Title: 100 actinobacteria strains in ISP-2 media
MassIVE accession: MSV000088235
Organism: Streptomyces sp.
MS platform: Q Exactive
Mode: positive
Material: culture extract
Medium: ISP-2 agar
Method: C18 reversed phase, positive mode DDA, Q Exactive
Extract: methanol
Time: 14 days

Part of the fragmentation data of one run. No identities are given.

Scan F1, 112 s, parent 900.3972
<pre>
186.1242,4.1%
199.1082,5.1%
217.1189,100.0%
218.1225,3.8%
227.1030,13.0%
245.0773,9.9%
341.1106,2.0%
359.1206,26.5%
413.1680,3.7%
425.2039,4.3%
430.1949,8.6%
443.2147,27.1%
444.2178,2.5%
458.1888,9.4%
</pre>

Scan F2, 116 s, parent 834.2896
<pre>
151.0394,100.0%
152.0426,3.8%
169.0500,10.3%
313.0925,21.7%
</pre>

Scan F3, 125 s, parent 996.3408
<pre>
127.0392,3.7%
145.0498,10.1%
151.0393,100.0%
152.0427,3.2%
163.0607,2.8%
169.0499,6.8%
313.0923,23.4%
325.1135,2.9%
</pre>

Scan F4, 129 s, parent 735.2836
<pre>
132.1022,8.3%
151.0393,100.0%
152.0426,3.9%
169.0499,5.2%
197.1289,19.8%
225.1240,3.6%
243.1345,38.1%
244.1382,2.0%
313.0925,4.7%
</pre>

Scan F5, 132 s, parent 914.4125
<pre>
134.0814,2.9%
151.0392,5.6%
186.1242,4.0%
213.1237,5.9%
217.0826,2.2%
227.1030,5.9%
231.1344,100.0%
232.1380,5.3%
245.0773,9.8%
331.1254,2.1%
359.1205,25.3%
413.1669,3.2%
430.1943,8.3%
439.2194,4.8%
457.2303,14.5%
458.1892,9.0%
</pre>

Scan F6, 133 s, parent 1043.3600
<pre>
151.0392,3.2%
226.1192,2.7%
293.0994,25.3%
376.1364,4.7%
404.1318,35.0%
405.1337,2.5%
421.1578,2.9%
474.1133,2.5%
487.1689,9.2%
502.1092,7.1%
529.1794,5.4%
547.1896,2.8%
565.2010,100.0%
566.2040,11.1%
604.2466,4.9%
702.2261,2.8%
745.2647,26.9%
746.2693,5.2%
798.3994,2.6%
</pre>

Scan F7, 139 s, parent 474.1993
<pre>
111.0919,4.4%
113.1074,3.0%
129.1026,4.8%
151.0393,100.0%
169.0499,7.1%
174.1241,8.1%
185.1654,4.6%
201.1348,7.9%
213.1601,4.0%
227.0820,5.6%
229.1550,2.9%
255.1456,27.1%
261.1451,5.7%
267.1457,6.8%
313.0926,3.0%
331.1703,3.5%
332.1728,3.1%
395.1722,3.9%
413.1827,4.9%
430.2092,24.3%
431.2121,5.0%
474.1992,9.9%
</pre>

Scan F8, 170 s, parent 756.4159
<pre>
155.0818,8.3%
162.0764,10.3%
169.1341,17.8%
197.1286,19.2%
213.1601,8.7%
254.1503,8.3%
284.1247,87.2%
300.1559,10.6%
355.1988,16.4%
365.1828,10.0%
369.2144,28.6%
383.1936,70.5%
397.2091,95.5%
468.2831,60.4%
469.2849,10.3%
478.2668,13.3%
496.2778,100.0%
497.2789,16.0%
567.3501,25.3%
595.3463,21.3%
657.3472,18.3%
756.4146,44.7%
</pre>

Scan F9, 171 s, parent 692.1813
<pre>
126.0553,43.8%
144.0659,2.2%
146.0604,4.7%
162.0765,18.3%
174.0554,100.0%
175.0587,6.4%
177.9996,2.3%
273.1088,6.8%
339.0688,14.9%
</pre>

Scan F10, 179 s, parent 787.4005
<pre>
155.0818,4.6%
195.1132,7.4%
212.1398,4.1%
227.1032,6.7%
268.1658,4.3%
324.1562,21.3%
374.1719,5.6%
381.1778,9.1%
443.2299,5.3%
445.2092,3.6%
471.2253,9.8%
494.2622,6.7%
520.2416,13.2%
528.2462,5.9%
542.2617,8.2%
599.2840,5.9%
613.3359,3.9%
617.2946,100.0%
618.2974,17.8%
641.3309,8.5%
712.3682,7.9%
787.4006,5.6%
</pre>

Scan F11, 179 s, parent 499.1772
<pre>
111.0919,4.9%
129.1024,3.0%
174.1240,3.0%
200.1034,100.0%
201.1071,4.4%
228.0983,3.8%
254.0752,14.6%
255.0592,11.3%
282.0702,40.3%
283.0738,3.2%
379.1411,4.3%
414.1782,12.5%
436.1447,4.6%
464.1396,3.3%
481.1665,34.8%
482.1693,5.8%
499.1772,17.7%
</pre>

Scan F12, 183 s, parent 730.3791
<pre>
155.0817,2.7%
195.1133,6.1%
212.1400,4.0%
227.1031,10.0%
243.1710,2.5%
244.1656,3.9%
268.1662,3.9%
324.1560,14.9%
365.2192,3.0%
374.1712,5.0%
381.1771,4.7%
443.2299,2.6%
463.2195,14.7%
471.2245,5.2%
494.2625,4.7%
528.2456,4.7%
560.2728,100.0%
561.2759,15.6%
617.2928,2.7%
623.3205,2.7%
641.3311,5.8%
730.3691,2.9%
</pre>
